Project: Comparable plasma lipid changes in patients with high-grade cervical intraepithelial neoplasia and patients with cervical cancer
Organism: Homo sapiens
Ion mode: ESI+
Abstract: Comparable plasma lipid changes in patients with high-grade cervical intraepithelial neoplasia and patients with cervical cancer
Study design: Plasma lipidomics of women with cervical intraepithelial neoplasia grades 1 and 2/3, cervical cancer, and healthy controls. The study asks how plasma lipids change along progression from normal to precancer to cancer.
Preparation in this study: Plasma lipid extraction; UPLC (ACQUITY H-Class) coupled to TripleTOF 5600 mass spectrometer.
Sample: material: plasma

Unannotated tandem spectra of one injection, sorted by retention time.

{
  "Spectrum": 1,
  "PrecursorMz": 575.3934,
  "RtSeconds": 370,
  "peaks": {"59.0631": 44, "487.8526": 44, "513.0704": 44, "513.8260": 44, "515.1303": 44, "575.3870": 497, "575.3972": 999}
}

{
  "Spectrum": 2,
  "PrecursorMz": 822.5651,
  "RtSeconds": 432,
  "peaks": {"822.4768": 93, "822.5011": 93, "822.5214": 243, "822.5295": 383, "822.5416": 999, "822.5579": 906, "822.5660": 663, "822.5740": 859, "822.5822": 663, "822.5943": 383}
}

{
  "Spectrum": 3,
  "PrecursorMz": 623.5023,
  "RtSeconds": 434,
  "peaks": {"69.0741": 47, "561.8024": 93, "563.2266": 93, "623.4980": 868, "623.5051": 999}
}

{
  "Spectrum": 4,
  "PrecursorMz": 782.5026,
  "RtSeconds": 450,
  "peaks": {"638.4457": 84, "676.5214": 84, "676.5618": 130, "697.5111": 84, "782.4976": 999, "782.5055": 732}
}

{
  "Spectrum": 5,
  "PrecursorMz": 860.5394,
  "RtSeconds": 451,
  "peaks": {"600.5028": 999, "600.5201": 672, "860.5280": 508, "860.5363": 672, "860.5446": 672}
}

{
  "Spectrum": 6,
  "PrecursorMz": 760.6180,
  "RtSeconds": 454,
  "peaks": {"701.5397": 165, "702.5355": 377, "702.5468": 595, "702.5542": 707, "702.5617": 654, "702.5729": 595, "760.6073": 670, "760.6151": 999, "760.6268": 542}
}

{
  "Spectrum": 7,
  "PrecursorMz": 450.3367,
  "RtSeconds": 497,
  "peaks": {"59.0643": 300, "60.0631": 83, "450.3306": 999, "450.3396": 980}
}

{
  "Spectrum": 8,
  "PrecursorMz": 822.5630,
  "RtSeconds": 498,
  "peaks": {"764.5179": 308, "764.5414": 464, "764.5531": 515, "822.5536": 842, "822.5617": 737, "822.5698": 999}
}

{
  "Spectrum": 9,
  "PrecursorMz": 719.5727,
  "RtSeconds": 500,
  "peaks": {"175.1169": 65, "184.0607": 65, "184.0722": 65, "248.1700": 65, "536.1006": 65, "557.8958": 65, "581.5110": 65, "590.3690": 65, "719.5631": 999, "719.5745": 798}
}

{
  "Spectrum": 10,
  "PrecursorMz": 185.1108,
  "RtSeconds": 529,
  "peaks": {"81.0412": 54, "84.0772": 109, "144.0529": 109, "185.1109": 999}
}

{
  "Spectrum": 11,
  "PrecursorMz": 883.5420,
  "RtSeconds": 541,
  "peaks": {"412.2717": 57, "783.5796": 57, "802.4906": 57, "821.5501": 57, "823.4627": 57, "823.5154": 114, "883.5322": 879, "883.5405": 999}
}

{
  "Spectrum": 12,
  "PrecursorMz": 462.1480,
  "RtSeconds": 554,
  "peaks": {"341.0120": 238, "341.0251": 191, "429.0782": 191, "429.0870": 285, "445.0964": 191, "445.1024": 383, "445.1113": 476, "445.1202": 999, "445.1262": 476, "462.1429": 952}
}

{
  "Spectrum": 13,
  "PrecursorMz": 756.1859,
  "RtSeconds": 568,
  "peaks": {"184.0665": 999, "676.5042": 999, "739.3855": 999, "742.5353": 999, "742.6085": 999, "754.5184": 999}
}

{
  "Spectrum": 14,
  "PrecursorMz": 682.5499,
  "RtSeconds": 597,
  "peaks": {"55.0218": 51, "134.9970": 51, "311.2513": 51, "335.2734": 51, "337.2710": 263, "337.2762": 103, "647.5123": 103, "665.5150": 103, "665.5369": 103, "682.5496": 999}
}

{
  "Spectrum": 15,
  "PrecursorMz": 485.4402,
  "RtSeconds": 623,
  "peaks": {"59.0645": 413, "485.4348": 999}
}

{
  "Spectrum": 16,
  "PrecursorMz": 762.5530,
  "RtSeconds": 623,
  "peaks": {"704.5460": 91, "762.5471": 999, "762.5588": 709}
}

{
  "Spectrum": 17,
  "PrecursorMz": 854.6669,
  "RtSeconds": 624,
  "peaks": {"796.5695": 239, "796.5854": 663, "796.6014": 668, "796.6133": 999, "796.6213": 622, "796.6293": 479, "796.6373": 239, "796.6533": 520, "854.6674": 861}
}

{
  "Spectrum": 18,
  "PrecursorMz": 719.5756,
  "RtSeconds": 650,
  "peaks": {"86.1039": 54, "184.0802": 109, "245.1017": 54, "324.9897": 54, "447.3326": 54, "571.2168": 54, "578.3030": 54, "615.2999": 54, "719.5711": 445, "719.5825": 999}
}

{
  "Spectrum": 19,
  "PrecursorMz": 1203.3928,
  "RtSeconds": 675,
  "peaks": {"787.6052": 97, "808.5518": 97, "809.5887": 97, "810.5820": 150, "834.5746": 97, "1203.3789": 999, "1203.3887": 849, "1203.3986": 504}
}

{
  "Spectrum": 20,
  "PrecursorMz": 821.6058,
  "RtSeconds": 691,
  "peaks": {"184.0681": 49, "812.5938": 97, "821.5961": 999, "821.6122": 699}
}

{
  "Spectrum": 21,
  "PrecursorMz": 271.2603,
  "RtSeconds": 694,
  "peaks": {"71.0873": 51, "153.1277": 51, "163.1491": 51, "170.1084": 51, "171.0588": 51, "180.9757": 51, "184.9758": 51, "187.1536": 51, "271.2566": 999, "271.2636": 737}
}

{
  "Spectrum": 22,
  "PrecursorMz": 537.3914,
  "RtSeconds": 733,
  "peaks": {"281.0449": 178, "282.0548": 178, "416.0375": 235, "504.1100": 528, "520.1348": 235, "520.1509": 293, "535.6874": 121, "537.3958": 999}
}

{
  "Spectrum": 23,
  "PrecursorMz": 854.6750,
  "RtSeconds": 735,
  "peaks": {"796.5845": 337, "796.5925": 391, "796.6005": 614, "796.6085": 782, "796.6204": 841, "796.6284": 999, "796.6403": 505, "796.6483": 337, "854.6706": 841, "854.6830": 722}
}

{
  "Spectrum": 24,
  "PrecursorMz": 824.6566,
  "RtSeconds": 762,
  "peaks": {"184.0739": 92, "731.7024": 46, "736.8902": 46, "748.6113": 46, "762.7722": 46, "762.8307": 46, "786.6700": 92, "824.6454": 811, "824.6535": 907, "824.6656": 999}
}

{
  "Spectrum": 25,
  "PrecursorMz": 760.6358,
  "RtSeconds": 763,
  "peaks": {"760.4752": 223, "760.5804": 386, "760.5921": 386, "760.5999": 277, "760.6116": 445, "760.6311": 777, "760.6389": 999, "760.6467": 608, "760.6584": 608, "760.6740": 223}
}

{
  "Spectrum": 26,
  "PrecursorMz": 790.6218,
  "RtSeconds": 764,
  "peaks": {"184.0737": 30, "772.6458": 60, "790.6264": 999}
}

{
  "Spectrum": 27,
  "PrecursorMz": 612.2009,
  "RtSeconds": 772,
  "peaks": {"166.1481": 98, "612.1976": 999, "612.2046": 500}
}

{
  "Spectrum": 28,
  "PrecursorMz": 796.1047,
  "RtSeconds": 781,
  "peaks": {"781.6135": 999, "782.6052": 756}
}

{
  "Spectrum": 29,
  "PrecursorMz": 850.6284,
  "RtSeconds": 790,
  "peaks": {"790.5073": 40, "792.6221": 40, "792.6340": 82, "814.6185": 40, "814.6750": 62, "833.6820": 40, "835.6577": 40, "847.9885": 40, "850.6237": 999, "850.6320": 653}
}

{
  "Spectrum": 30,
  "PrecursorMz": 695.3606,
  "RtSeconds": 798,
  "peaks": {"59.0609": 69, "613.1587": 69, "633.1064": 69, "633.5046": 146, "635.3196": 69, "695.3608": 999, "695.3683": 860}
}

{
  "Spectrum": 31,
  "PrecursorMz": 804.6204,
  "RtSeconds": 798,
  "peaks": {"746.5717": 97, "804.6158": 999, "804.6238": 753, "804.6319": 555}
}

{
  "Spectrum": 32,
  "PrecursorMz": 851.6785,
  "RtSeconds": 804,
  "peaks": {"59.0662": 53, "506.1205": 53, "848.9933": 106, "851.6672": 781, "851.6796": 999}
}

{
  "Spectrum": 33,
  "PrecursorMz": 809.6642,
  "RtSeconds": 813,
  "peaks": {"629.6198": 111, "791.6509": 329, "791.6707": 254, "809.6611": 999, "809.6731": 691}
}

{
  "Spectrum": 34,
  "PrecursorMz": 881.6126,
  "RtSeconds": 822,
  "peaks": {"384.0125": 45, "796.6118": 91, "823.6269": 91, "881.6033": 999, "881.6160": 713, "881.6243": 568}
}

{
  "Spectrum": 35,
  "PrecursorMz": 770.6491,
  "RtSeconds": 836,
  "peaks": {"608.5951": 182, "752.5992": 138, "752.6108": 138, "752.6185": 182, "752.6379": 315, "752.6495": 138, "752.6612": 182, "770.6405": 591, "770.6483": 453, "770.6562": 999}
}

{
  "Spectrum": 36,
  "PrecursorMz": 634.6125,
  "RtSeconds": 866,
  "peaks": {"598.5662": 121, "598.6250": 62, "616.5673": 337, "616.5743": 275, "616.5919": 834, "616.6129": 464, "616.6199": 396, "616.6340": 210, "634.6038": 934, "634.6180": 999}
}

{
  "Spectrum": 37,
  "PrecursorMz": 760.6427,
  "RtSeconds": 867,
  "peaks": {"619.6094": 120, "619.6200": 185, "742.6353": 120, "760.6315": 873, "760.6432": 861, "760.6510": 999}
}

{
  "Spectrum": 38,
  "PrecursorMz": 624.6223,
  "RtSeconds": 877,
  "peaks": {"59.0642": 75, "605.6036": 79, "606.5845": 307, "606.5914": 498, "606.5984": 999, "606.6123": 692, "606.6228": 270, "606.6332": 228, "624.6166": 800, "624.6237": 573}
}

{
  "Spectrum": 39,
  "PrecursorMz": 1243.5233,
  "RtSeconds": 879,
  "peaks": {"837.6838": 241, "1243.5164": 999, "1243.5314": 586, "1243.5413": 827}
}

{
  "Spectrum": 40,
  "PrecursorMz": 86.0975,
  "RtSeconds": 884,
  "peaks": {"58.0769": 46, "86.0970": 999, "86.0996": 810}
}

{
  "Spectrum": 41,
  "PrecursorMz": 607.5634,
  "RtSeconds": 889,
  "peaks": {"57.0755": 46, "217.1055": 91, "607.5607": 999, "607.5676": 944}
}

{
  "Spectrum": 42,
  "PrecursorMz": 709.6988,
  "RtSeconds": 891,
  "peaks": {"59.0586": 52, "59.0630": 52, "59.0695": 52, "707.4847": 52, "709.6962": 999, "709.7075": 806}
}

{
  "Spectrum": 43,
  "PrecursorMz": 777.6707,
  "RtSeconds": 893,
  "peaks": {"59.0629": 121, "777.6640": 709, "777.6758": 999}
}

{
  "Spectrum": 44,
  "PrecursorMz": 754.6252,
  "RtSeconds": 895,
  "peaks": {"672.6031": 151, "672.6142": 346, "672.6252": 448, "672.6435": 249, "754.6191": 853, "754.6346": 999}
}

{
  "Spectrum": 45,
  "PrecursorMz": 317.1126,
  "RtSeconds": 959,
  "peaks": {"59.0620": 44, "272.9981": 89, "300.2914": 89, "317.1083": 497, "317.1133": 999}
}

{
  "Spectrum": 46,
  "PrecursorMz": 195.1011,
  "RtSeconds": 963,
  "peaks": {"89.0601": 999, "116.9660": 645, "133.0827": 645, "163.0771": 645, "178.1587": 322}
}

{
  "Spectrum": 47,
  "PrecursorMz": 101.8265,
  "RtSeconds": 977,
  "peaks": {"58.0684": 234, "60.0478": 999, "60.0839": 766, "74.0979": 464}
}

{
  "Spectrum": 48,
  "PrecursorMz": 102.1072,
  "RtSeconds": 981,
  "peaks": {"58.0682": 178, "60.0487": 786, "60.0848": 999, "72.0829": 102, "74.0989": 452}
}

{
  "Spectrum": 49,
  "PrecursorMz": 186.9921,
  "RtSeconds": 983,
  "peaks": {"104.9915": 191, "104.9973": 285, "127.9516": 191, "145.0939": 332, "169.9611": 429, "169.9648": 999, "169.9685": 812, "169.9758": 285, "186.9913": 859}
}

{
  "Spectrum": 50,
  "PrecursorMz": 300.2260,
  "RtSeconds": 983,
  "peaks": {"89.0628": 89, "133.0811": 89, "177.1116": 182, "242.0490": 138, "283.1661": 635, "283.1709": 497, "283.1757": 999, "283.2256": 138, "283.2517": 89, "300.2272": 138}
}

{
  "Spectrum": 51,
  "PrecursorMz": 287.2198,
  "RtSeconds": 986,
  "peaks": {"104.9886": 500, "111.1167": 749, "113.0598": 999, "113.0628": 999, "199.1601": 500, "199.1681": 749}
}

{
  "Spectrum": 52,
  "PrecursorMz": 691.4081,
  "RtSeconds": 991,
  "peaks": {"301.1316": 246, "301.1414": 444, "413.2440": 294, "413.2527": 444, "413.2641": 840, "413.2699": 642, "413.2756": 396, "691.4027": 999, "691.4138": 955}
}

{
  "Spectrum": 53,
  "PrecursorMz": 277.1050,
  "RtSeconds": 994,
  "peaks": {"59.0610": 61, "218.9917": 95, "218.9980": 95, "219.0022": 125, "277.1011": 593, "277.1082": 999}
}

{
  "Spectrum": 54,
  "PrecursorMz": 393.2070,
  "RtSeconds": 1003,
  "peaks": {"149.0260": 97, "150.0264": 63, "151.0266": 63, "228.9822": 63, "280.1788": 63, "281.1635": 97, "393.2126": 999}
}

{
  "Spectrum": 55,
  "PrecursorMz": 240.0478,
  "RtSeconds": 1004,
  "peaks": {"127.0822": 999, "127.0870": 508, "163.0032": 327, "174.1086": 327, "179.0217": 508, "179.0311": 508, "180.0269": 508, "180.9779": 835, "181.1680": 508, "240.0443": 671}
}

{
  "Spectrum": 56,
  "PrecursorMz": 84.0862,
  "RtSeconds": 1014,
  "peaks": {"84.0433": 49, "84.0589": 49, "84.0796": 999, "84.0835": 700}
}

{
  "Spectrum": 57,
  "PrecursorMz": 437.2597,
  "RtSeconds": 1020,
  "peaks": {"59.0631": 134, "181.0215": 178, "377.1194": 134, "377.1304": 276, "377.1990": 134, "378.1463": 134, "437.2584": 776, "437.2643": 999}
}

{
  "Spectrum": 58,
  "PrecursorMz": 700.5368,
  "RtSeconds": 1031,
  "peaks": {"640.9235": 164, "659.2631": 246, "659.2848": 508, "659.3102": 426, "683.6083": 164, "700.5385": 999, "700.5460": 999}
}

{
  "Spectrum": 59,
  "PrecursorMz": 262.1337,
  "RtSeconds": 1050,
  "peaks": {"81.0728": 26, "107.9627": 26, "118.9732": 26, "128.0811": 26, "159.0641": 26, "159.9206": 26, "160.9962": 26, "165.0987": 26, "168.0015": 26, "262.1363": 999}
}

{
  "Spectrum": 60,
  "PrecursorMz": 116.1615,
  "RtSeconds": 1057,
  "peaks": {"72.0832": 56, "74.0979": 999}
}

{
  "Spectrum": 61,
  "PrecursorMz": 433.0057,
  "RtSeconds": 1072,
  "peaks": {"186.9876": 132, "268.9882": 349, "268.9928": 693, "268.9998": 565, "269.0044": 349, "345.0493": 132, "345.0651": 132, "432.9996": 999, "433.0113": 650}
}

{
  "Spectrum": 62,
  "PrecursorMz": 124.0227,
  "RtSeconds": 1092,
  "peaks": {"54.0399": 244, "68.0565": 244, "78.9422": 244, "82.0785": 244, "82.9911": 244, "82.9962": 487, "82.9988": 999, "83.0040": 487, "83.0567": 244, "124.0205": 999}
}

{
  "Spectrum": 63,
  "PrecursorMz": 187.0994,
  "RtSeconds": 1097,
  "peaks": {"55.0541": 196, "88.0218": 607, "104.9915": 392, "145.0957": 999, "145.1008": 999, "169.9668": 392, "170.0921": 196}
}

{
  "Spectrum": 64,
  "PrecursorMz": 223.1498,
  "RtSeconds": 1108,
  "peaks": {"102.1287": 216, "149.0207": 378, "164.9188": 162, "164.9551": 162, "177.0570": 270, "178.8929": 162, "207.0303": 378, "207.0364": 270, "223.1465": 999}
}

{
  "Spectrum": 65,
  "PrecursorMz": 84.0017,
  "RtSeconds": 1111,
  "peaks": {"55.8948": 999, "57.0756": 999, "68.0575": 999}
}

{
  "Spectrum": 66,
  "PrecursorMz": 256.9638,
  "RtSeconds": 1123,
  "peaks": {"59.0631": 93, "98.9752": 140, "173.1293": 140, "196.9529": 93, "214.9541": 93, "215.1426": 140, "240.1494": 140, "256.9647": 999}
}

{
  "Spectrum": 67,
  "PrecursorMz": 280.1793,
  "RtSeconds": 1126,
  "peaks": {"149.0227": 831, "149.0279": 445, "149.0365": 223, "150.0230": 831, "150.0282": 999, "150.0334": 445, "150.0455": 223, "206.0844": 554, "206.0925": 445}
}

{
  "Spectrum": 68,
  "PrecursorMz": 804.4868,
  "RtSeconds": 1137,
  "peaks": {"680.7736": 115, "761.3135": 49, "773.2266": 49, "773.2698": 49, "773.3170": 49, "773.6942": 49, "773.7925": 49, "782.8861": 49, "804.4795": 999, "804.4875": 672}
}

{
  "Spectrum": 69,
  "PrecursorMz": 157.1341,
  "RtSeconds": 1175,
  "peaks": {"97.9895": 209, "97.9923": 268, "98.9738": 179, "98.9766": 239, "157.1330": 999}
}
